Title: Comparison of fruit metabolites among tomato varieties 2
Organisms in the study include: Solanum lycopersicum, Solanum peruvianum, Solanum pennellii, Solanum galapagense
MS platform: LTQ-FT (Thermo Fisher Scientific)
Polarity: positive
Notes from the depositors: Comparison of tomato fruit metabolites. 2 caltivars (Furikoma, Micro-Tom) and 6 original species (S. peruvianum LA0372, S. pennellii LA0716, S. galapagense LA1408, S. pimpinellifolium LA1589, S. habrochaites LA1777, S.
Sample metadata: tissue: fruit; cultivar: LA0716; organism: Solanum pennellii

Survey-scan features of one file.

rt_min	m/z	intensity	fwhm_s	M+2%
37.54	794.264	1.8e4	10	-
37.54	680.023	1.4e4	15	-
37.64	235.183	5.0e4	11	-
37.64	382.030	2.0e4	99	-
37.64	405.248	1.7e4	13	-
37.67	773.554	1.5e4	9	-
37.67	540.604	1.3e4	9	-
37.67	610.296	1.1e4	22	-
37.70	236.184	7.4e4	37	-
37.70	266.233	4.4e4	32	-
37.70	288.254	4.0e4	9	-
37.70	381.036	2.6e4	11	-
37.76	142.098	2.5e4	5	-
37.76	405.249	2.3e4	13	-
37.76	253.086	1.8e4	15	-
37.82	377.042	9.2e4	41	-
37.85	308.001	2.1e4	24	-
37.85	818.916	1.3e4	35	-
37.88	249.206	4.0e4	13	-
37.88	540.604	1.4e4	21	-
37.88	810.436	1.1e4	60	-
37.88	811.403	1.1e4	18	-
37.91	470.358	1.5e4	24	-
37.91	343.267	1.3e4	22	-
37.91	756.557	1.2e4	18	-
37.94	381.036	3.3e4	20	-
37.97	387.202	1.5e4	43	-
37.97	795.243	1.3e4	12	-
38.00	142.098	3.1e4	30	-
38.00	523.258	2.4e4	20	-
38.00	446.255	2.3e4	12	-
38.00	792.223	1.3e4	13	-
38.03	790.245	1.6e5	14	88
38.03	1023.488	1.3e5	14	14
38.03	415.207	9.3e4	11	-
38.03	649.386	3.7e4	11	-
38.03	299.149	3.3e4	11	-
38.03	502.281	3.2e4	13	-
38.03	531.276	2.4e4	7	-
38.03	453.169	2.4e4	12	-
